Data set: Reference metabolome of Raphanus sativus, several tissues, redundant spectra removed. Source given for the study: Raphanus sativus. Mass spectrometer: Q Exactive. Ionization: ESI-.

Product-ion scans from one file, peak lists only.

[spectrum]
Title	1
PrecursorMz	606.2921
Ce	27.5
mz	I (%)
61.988	100
78.959	3
152.996	2
531.239	2

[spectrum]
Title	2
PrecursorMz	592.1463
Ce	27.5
mz	I (%)
116.051	35
163.004	14
176.011	11
211.040	8
215.035	7
239.035	6
241.051	7
243.030	5
255.030	9
256.038	11
257.045	10
267.030	14
269.129	5
270.017	6
283.025	47
284.032	11
285.040	19
311.020	14
312.028	48
313.035	90
314.039	4
412.165	5
429.085	24
430.092	14
430.177	14
475.088	100
476.092	7
592.146	57

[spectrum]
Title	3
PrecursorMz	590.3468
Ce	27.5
mz	I (%)
61.988	20
78.959	81
95.962	5
96.970	17
122.985	23
125.001	14
150.981	3
151.016	7
152.996	58
165.092	2
168.043	4
171.006	2
181.027	7
183.138	2
224.068	4
242.080	3
289.253	3
333.244	100
334.245	4
347.259	37
348.263	2
351.253	7
365.269	61
366.272	5
505.257	35
506.256	3
531.271	8
590.346	29

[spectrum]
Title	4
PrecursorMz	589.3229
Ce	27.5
mz	I (%)
75.009	100
78.959	4
152.996	2
277.217	4
505.259	2

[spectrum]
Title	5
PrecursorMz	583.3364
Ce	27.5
mz	I (%)
61.988	100
281.249	2

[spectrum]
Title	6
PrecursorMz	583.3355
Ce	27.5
mz	I (%)
59.014	5
61.988	100
78.959	4

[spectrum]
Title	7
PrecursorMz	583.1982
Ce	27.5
mz	I (%)
78.959	100
96.970	6
99.926	12
115.921	41
116.929	29
150.980	6
152.996	38
171.006	7
172.955	9
178.885	8
179.892	32
180.900	24
196.895	53
205.908	5
206.916	2
208.894	2
235.919	9
236.926	22
252.922	3
255.233	19
278.937	3
309.955	2
475.156	10
483.272	7
492.159	8
535.177	6
547.177	5
583.198	96

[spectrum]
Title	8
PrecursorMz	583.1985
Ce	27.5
mz	I (%)
70.919	5
78.959	100
99.926	13
115.921	47
116.929	29
150.980	6
152.996	30
171.006	5
172.954	6
178.884	7
179.892	26
180.900	28
181.908	5
196.895	51
205.907	4
235.918	10
236.927	18
253.929	6
255.233	16
283.264	7
411.184	4
475.156	8
483.275	6
492.161	10
508.340	4
535.179	5
547.177	10
583.198	86

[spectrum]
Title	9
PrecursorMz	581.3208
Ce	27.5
mz	I (%)
61.988	100

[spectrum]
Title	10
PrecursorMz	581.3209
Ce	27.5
mz	I (%)
61.988	100
279.233	2

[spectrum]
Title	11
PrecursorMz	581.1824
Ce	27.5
mz	I (%)
78.959	100
96.970	5
99.926	12
115.921	38
116.929	31
150.980	5
152.996	29
171.006	12
172.955	8
178.885	11
179.892	39
180.900	29
196.895	55
205.908	5
206.915	4
235.919	12
236.926	31
245.043	4
270.931	4
276.957	4
278.936	5
310.963	8
473.140	8
490.143	8
533.163	4
545.161	7
563.173	8
581.182	88

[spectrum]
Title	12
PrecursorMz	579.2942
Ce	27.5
mz	I (%)
78.959	12
152.996	14
171.006	2
245.044	3
299.020	4
333.244	100
334.247	5
351.254	34
579.295	44

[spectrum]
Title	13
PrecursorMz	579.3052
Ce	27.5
mz	I (%)
61.988	100
277.217	2

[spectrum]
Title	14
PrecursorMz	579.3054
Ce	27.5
mz	I (%)
61.988	100

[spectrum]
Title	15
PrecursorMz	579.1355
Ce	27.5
mz	I (%)
71.014	3
79.957	2
95.952	3
96.960	100
119.050	8
133.014	6
163.040	15
283.024	3
306.076	5

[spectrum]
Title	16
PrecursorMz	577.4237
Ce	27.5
mz	I (%)
277.217	100
278.221	6
577.424	54

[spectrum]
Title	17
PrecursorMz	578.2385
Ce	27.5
mz	I (%)
78.959	100
96.970	24
134.047	14
150.980	3
328.047	2
346.056	65
347.058	3
578.237	5

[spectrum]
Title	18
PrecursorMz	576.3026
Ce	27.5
mz	I (%)
61.988	100
80.965	6

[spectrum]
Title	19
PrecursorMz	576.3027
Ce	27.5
mz	I (%)
61.988	100

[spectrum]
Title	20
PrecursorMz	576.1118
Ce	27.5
mz	I (%)
74.991	15
79.957	13
95.952	66
96.960	100
259.013	2
290.985	2
576.111	35

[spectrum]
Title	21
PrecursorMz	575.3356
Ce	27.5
mz	I (%)
78.959	13
110.985	9
125.097	2
127.113	2
152.996	3
167.012	11
171.103	100
172.107	2
185.022	2
253.217	12
255.233	2
339.121	65
340.124	3

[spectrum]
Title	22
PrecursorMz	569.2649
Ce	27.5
mz	I (%)
99.926	9
116.929	100
117.019	4
117.929	4

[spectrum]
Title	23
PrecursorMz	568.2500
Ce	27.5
mz	I (%)
61.988	15
78.959	11
152.996	14
227.033	3
255.233	100
256.237	6
483.274	50
484.276	5
568.250	9

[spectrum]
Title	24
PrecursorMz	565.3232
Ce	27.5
mz	I (%)
59.014	12
61.988	21
69.977	7
71.014	4
78.959	2
85.030	2
89.024	4
96.960	25
99.082	4
101.024	4
113.024	2
143.071	4
253.093	36
256.996	2
269.212	100
270.216	7
479.195	12
521.207	8

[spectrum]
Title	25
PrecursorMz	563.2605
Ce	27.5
mz	I (%)
78.959	56
96.970	4
152.996	71
171.007	19
227.032	4
245.043	92
253.217	45
283.023	6
481.257	100
482.262	8

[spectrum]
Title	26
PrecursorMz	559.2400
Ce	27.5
mz	I (%)
59.014	3
61.988	84
78.959	10
140.012	4
152.996	2
214.049	4
277.217	100
278.220	7
362.194	5
474.263	32
475.267	4
559.239	20

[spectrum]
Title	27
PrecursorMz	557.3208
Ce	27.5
mz	I (%)
61.988	100

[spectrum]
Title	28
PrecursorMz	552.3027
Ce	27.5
mz	I (%)
59.014	2
61.988	100
78.959	3
80.965	2
242.080	5
253.218	2
478.296	4

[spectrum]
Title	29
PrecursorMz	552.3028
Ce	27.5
mz	I (%)
61.988	100
78.959	26
99.926	4
115.921	3
141.960	3
152.996	12
179.892	3
196.895	9
255.233	12
452.277	3
516.182	3

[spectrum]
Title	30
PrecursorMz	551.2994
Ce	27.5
mz	I (%)
69.906	74
126.156	87
147.812	100
183.046	89
228.931	83
278.801	74
287.846	96
387.729	85
483.136	90
496.857	93

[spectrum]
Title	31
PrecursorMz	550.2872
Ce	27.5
mz	I (%)
61.988	100

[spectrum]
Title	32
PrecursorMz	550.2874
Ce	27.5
mz	I (%)
61.988	100

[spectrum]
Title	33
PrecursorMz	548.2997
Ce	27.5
mz	I (%)
78.959	9
140.012	4
214.049	4
245.191	2
289.253	4
333.244	100
334.247	8
351.254	35
352.256	3
548.300	25

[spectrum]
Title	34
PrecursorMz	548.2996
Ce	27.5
mz	I (%)
78.959	11
140.012	3
214.049	4
289.254	4
333.244	100
334.247	7
351.254	31
352.256	3
548.300	23

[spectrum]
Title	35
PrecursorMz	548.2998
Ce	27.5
mz	I (%)
59.014	8
61.988	5
78.959	45
80.965	6
96.960	7
140.012	9
152.996	4
196.038	14
214.048	4
224.070	2
245.191	2
249.186	23
265.180	5
289.254	4
333.244	100
334.246	9
351.254	49
352.257	4
462.191	4
474.263	17
548.299	63

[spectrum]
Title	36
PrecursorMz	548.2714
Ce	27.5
mz	I (%)
61.988	100

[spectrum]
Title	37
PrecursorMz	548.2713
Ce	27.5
mz	I (%)
61.988	100

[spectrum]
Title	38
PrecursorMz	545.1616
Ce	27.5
mz	I (%)
55.969	3
56.921	2
61.988	6
78.959	100
99.926	23
110.985	18
115.921	33
116.929	23
151.017	3
152.995	5
164.995	4
167.011	11
178.884	8
179.892	50
180.900	15
193.908	48
194.916	24
196.895	68
249.933	5
250.941	6
277.217	8
339.315	3
433.165	5
452.237	3
527.152	19
528.153	4
541.131	11
545.162	59

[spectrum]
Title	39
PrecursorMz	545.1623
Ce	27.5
mz	I (%)
61.988	8
71.014	5
78.959	100
99.926	26
110.985	18
115.921	23
116.929	18
133.029	4
151.017	3
164.996	7
167.011	12
175.040	6
176.043	3
178.884	12
179.892	33
180.900	19
193.908	47
194.916	17
196.895	97
210.911	7
249.934	5
250.941	8
266.937	6
267.944	4
277.217	14
527.152	21
541.128	8
545.161	63

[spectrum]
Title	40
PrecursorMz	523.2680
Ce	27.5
mz	I (%)
59.014	27
61.988	57
71.091	44
95.887	17
96.960	100
97.903	19
115.004	16
251.203	22
288.725	15
301.216	52

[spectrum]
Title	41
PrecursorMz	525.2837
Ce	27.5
mz	I (%)
51.317	60
61.989	100
64.362	68
71.603	84
78.251	62
93.657	61
94.597	60
109.729	73
122.711	61
129.595	63
178.737	58
325.787	72

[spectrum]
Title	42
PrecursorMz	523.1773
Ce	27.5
mz	I (%)
69.902	9
78.959	66
99.926	16
107.915	2
110.985	10
115.921	29
116.921	3
116.929	16
150.980	2
178.884	8
179.892	31
180.901	11
193.908	40
194.916	24
196.895	52
248.927	5
249.932	3
255.234	7
266.936	4
378.793	2
411.184	7
419.247	2
475.159	2
523.177	100

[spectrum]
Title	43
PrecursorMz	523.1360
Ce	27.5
mz	I (%)
60.993	15
88.988	100
115.004	4

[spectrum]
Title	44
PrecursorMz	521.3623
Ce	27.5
mz	I (%)
59.014	6
249.186	100
250.189	5
521.362	36

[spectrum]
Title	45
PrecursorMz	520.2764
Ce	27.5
mz	I (%)
59.014	3
61.988	100
71.014	3
78.959	2
96.960	3
116.051	2
152.996	5
161.025	2
178.027	3
189.914	2
263.096	2
292.201	2
293.211	4
307.087	4
334.246	4
520.281	2

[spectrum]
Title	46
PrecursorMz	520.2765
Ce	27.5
mz	I (%)
59.014	2
61.988	100
71.014	3
78.959	2
152.996	2
234.077	2
262.087	5
306.076	2
404.149	2
437.040	2

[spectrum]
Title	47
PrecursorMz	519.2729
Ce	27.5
mz	I (%)
78.959	9
110.985	5
152.996	7
185.022	5
289.254	3
333.244	100
334.247	9
351.254	33
352.258	3
519.273	17

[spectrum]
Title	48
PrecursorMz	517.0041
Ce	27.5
mz	I (%)
59.014	61
61.988	3
132.982	2
174.992	26
201.026	9
217.003	100
218.006	3
359.015	13
374.992	56
375.996	2

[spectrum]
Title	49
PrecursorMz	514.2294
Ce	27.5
mz	I (%)
61.988	100

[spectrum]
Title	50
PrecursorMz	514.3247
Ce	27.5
mz	I (%)
61.988	100

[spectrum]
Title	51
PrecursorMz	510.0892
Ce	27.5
mz	I (%)
51.072	2
59.014	3
61.988	100
96.960	4
116.929	3
151.004	2
161.897	2
183.102	4
227.035	26
239.072	3
255.030	43
256.034	4
284.033	58
285.040	20
319.147	3
447.094	93
448.095	10
503.028	2
